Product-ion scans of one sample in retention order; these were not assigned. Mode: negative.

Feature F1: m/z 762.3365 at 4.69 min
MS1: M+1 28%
strong (>30%): 694.339 724.339 724.362 726.349 762.336
medium (5-30%): 343.102 526.256 694.298 694.375 696.362 706.334 725.342 725.364

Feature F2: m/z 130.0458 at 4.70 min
strong (>30%): 42.001 58.033

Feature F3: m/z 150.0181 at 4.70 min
strong (>30%): 48.995
medium (5-30%): 46.996

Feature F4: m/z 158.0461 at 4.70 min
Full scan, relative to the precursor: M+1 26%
strong (>30%): 59.014 60.018
medium (5-30%): 74.025 82.031

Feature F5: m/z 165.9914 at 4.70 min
strong (>30%): 45.995 135.045

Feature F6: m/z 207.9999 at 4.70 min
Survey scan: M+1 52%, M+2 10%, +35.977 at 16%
strong (>30%): 46.996
medium (5-30%): 120.664 148.037

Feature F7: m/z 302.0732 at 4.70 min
strong (>30%): 59.012 61.990 74.025 80.916 128.034 143.116 164.014 166.031 210.020

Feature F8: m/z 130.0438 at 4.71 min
strong (>30%): 42.005
medium (5-30%): 41.999 58.025

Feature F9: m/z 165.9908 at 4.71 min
strong (>30%): 92.021 151.020

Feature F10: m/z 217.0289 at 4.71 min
strong (>30%): 59.015
medium (5-30%): 116.072 156.988
weak (<5%): 71.015 112.989 129.023 129.103

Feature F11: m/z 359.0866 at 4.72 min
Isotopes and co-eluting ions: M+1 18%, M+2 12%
strong (>30%): 128.033

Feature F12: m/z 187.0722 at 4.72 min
strong (>30%): 89.023 115.023

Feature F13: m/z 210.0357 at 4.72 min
strong (>30%): 59.013

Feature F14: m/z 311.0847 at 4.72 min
strong (>30%): 89.028 90.024 128.033 266.053

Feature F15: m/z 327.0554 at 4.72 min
strong (>30%): 128.033 131.079 150.022

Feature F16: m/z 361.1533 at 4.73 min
strong (>30%): 128.038
medium (5-30%): 46.995 59.010 61.986 72.005 73.037 74.023 111.051 116.070 129.104 130.038 155.080 173.095 212.136 224.101 260.152 317.148 361.152

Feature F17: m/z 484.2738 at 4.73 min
strong (>30%): 114.017 131.048 151.094 170.094 239.150 257.153 281.161 299.171 414.213 454.261 466.252
medium (5-30%): 150.015 151.080 182.099 226.000 414.181 414.247

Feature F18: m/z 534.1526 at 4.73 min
strong (>30%): 128.033 148.039 170.094 180.057 180.076 185.063 265.098 368.114 372.142 385.154 454.264 484.266

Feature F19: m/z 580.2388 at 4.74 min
strong (>30%): 131.046 151.087 281.154 299.175 414.192 489.226 516.240
medium (5-30%): 113.037 114.014 116.040 128.030 129.066 186.122 186.133 200.134 239.160 257.169 299.066

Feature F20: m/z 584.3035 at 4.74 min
strong (>30%): 128.032 287.885 299.059 315.039 329.186 343.105 370.201 389.129 400.208 436.173 471.238 524.049 555.311 566.278 580.257

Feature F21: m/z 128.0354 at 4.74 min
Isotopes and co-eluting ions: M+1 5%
strong (>30%): 128.035

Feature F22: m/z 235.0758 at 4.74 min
strong (>30%): 41.997 46.998 81.046 129.032 130.065 157.068

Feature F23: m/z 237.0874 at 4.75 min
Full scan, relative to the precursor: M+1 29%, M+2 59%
strong (>30%): 87.007 107.045 128.033

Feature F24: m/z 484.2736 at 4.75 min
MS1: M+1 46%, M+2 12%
strong (>30%): 128.032 142.057 148.044 170.089 454.246 454.258 454.281 484.269
medium (5-30%): 88.039 130.078 130.088 152.066 187.104 242.086 242.114 288.066 321.227

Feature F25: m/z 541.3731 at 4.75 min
strong (>30%): 128.035 160.061 257.198 343.107 541.377
medium (5-30%): 148.039 171.080 242.059 242.077 246.008 288.064 296.203 299.966 311.079 314.214 342.961 454.246 454.270

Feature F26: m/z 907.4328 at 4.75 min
strong (>30%): 128.035 343.105 541.373 877.413 877.442
medium (5-30%): 160.054 541.334 550.102 649.998 847.394 877.354 878.391 889.407 889.436

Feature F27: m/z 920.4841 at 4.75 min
strong (>30%): 335.053 347.054 541.370 832.368 832.400 876.401 877.413
medium (5-30%): 335.032 664.932 832.433 833.370 876.360 876.439

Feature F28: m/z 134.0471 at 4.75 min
strong (>30%): 107.041

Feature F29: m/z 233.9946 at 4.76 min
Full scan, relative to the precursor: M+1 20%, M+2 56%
strong (>30%): 128.032
medium (5-30%): 48.991

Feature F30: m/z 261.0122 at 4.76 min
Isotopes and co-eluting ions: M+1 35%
strong (>30%): 61.990
medium (5-30%): 128.035 129.039
weak (<5%): 128.045

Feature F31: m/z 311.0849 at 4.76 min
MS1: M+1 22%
strong (>30%): 59.013 128.030
medium (5-30%): 60.018 61.987 130.088 131.088 213.186

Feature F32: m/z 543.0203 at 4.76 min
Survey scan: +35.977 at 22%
strong (>30%): 128.034 148.044 160.063
medium (5-30%): 246.022 258.044 347.065
weak (<5%): 46.997 59.014 156.987 445.220

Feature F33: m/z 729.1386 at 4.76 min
strong (>30%): 128.035 141.017 148.046 149.051 160.056 238.989 246.024 258.038 335.053 336.962 347.057 347.078 543.367
medium (5-30%): 247.034 336.972 434.942 543.279

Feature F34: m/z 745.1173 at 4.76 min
strong (>30%): 128.032 156.992 160.054 254.964 347.052 352.943 359.085 450.940
medium (5-30%): 148.035 148.047 150.039 157.997 160.063 332.981 347.075 348.065 349.078 353.923

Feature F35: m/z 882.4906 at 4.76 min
strong (>30%): 588.818 882.495
medium (5-30%): 156.990 392.870 490.857 686.784 852.401 864.434
weak (<5%): 157.990 160.054 254.961 336.972 347.052 352.935 490.875 588.778 686.850 695.324

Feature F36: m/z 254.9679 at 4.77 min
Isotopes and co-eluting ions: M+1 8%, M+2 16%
strong (>30%): 59.014

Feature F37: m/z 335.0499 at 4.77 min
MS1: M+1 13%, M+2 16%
strong (>30%): 46.998 148.044
medium (5-30%): 100.043 130.090 149.048

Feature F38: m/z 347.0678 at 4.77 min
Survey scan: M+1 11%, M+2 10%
strong (>30%): 128.035 148.047
medium (5-30%): 46.996
weak (<5%): 100.041

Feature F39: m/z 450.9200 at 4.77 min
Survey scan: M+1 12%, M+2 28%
strong (>30%): 59.014 156.990

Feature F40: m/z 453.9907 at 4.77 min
strong (>30%): 128.037 156.990 160.060
medium (5-30%): 59.013 158.986 258.040

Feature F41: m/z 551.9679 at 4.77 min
strong (>30%): 128.034 156.990 160.061 258.035
medium (5-30%): 59.014 157.995 158.988

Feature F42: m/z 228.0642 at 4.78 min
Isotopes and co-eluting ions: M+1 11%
strong (>30%): 130.089

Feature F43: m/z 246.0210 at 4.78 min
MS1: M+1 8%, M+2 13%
strong (>30%): 46.996
medium (5-30%): 148.042
weak (<5%): 100.038

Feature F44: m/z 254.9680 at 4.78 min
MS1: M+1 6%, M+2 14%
strong (>30%): 59.013

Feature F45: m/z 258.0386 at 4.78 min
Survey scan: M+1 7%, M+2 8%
strong (>30%): 128.035
medium (5-30%): 59.014

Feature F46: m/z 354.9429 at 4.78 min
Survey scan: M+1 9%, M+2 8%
strong (>30%): 59.014
medium (5-30%): 156.990
weak (<5%): 158.988

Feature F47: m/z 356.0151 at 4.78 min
strong (>30%): 59.013 128.035
medium (5-30%): 60.016 160.060
weak (<5%): 156.988 158.986

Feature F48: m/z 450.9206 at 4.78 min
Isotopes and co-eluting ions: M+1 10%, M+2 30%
strong (>30%): 59.013 156.990

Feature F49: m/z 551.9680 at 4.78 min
strong (>30%): 156.990 160.061
medium (5-30%): 59.012 128.035 157.995 158.988 258.037

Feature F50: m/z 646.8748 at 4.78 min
strong (>30%): 156.990
medium (5-30%): 254.966 352.937
weak (<5%): 59.014

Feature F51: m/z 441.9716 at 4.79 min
strong (>30%): 148.046

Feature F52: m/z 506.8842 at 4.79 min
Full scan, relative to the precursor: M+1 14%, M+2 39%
strong (>30%): 59.015 148.046 156.988
medium (5-30%): 116.073 146.047 214.044 246.017

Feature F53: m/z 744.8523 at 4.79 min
strong (>30%): 156.990 254.966 352.942
medium (5-30%): 450.916

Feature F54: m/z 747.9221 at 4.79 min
strong (>30%): 156.990 258.040 352.945
medium (5-30%): 157.995 158.993 254.970 256.969 353.943 354.943 355.939 356.016 392.872 394.877 452.920 453.997 490.859 492.841
weak (<5%): 160.067

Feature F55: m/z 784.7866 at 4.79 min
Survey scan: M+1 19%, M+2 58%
strong (>30%): 392.872 490.856
medium (5-30%): 156.988 258.042 588.828
weak (<5%): 294.896 352.942

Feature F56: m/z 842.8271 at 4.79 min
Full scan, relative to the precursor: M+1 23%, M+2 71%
strong (>30%): 156.992 352.945 450.919
medium (5-30%): 254.968 392.878 548.893
weak (<5%): 490.850

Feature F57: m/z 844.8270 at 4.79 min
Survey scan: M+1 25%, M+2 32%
strong (>30%): 156.990 254.968 352.945 354.943 450.919 452.917
medium (5-30%): 158.989 256.957 392.875 490.850 548.893 550.873 550.893 588.818

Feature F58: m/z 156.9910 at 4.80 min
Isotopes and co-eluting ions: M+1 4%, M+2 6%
strong (>30%): 59.018

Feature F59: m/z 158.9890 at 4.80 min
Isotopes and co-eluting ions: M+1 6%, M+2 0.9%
strong (>30%): 59.014
medium (5-30%): 61.016

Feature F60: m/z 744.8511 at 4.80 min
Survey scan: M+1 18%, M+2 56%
strong (>30%): 156.990 352.943
medium (5-30%): 254.968 450.913

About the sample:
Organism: Homo sapiens
Acquired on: ABI Sciex 6600 TripleTOF
Study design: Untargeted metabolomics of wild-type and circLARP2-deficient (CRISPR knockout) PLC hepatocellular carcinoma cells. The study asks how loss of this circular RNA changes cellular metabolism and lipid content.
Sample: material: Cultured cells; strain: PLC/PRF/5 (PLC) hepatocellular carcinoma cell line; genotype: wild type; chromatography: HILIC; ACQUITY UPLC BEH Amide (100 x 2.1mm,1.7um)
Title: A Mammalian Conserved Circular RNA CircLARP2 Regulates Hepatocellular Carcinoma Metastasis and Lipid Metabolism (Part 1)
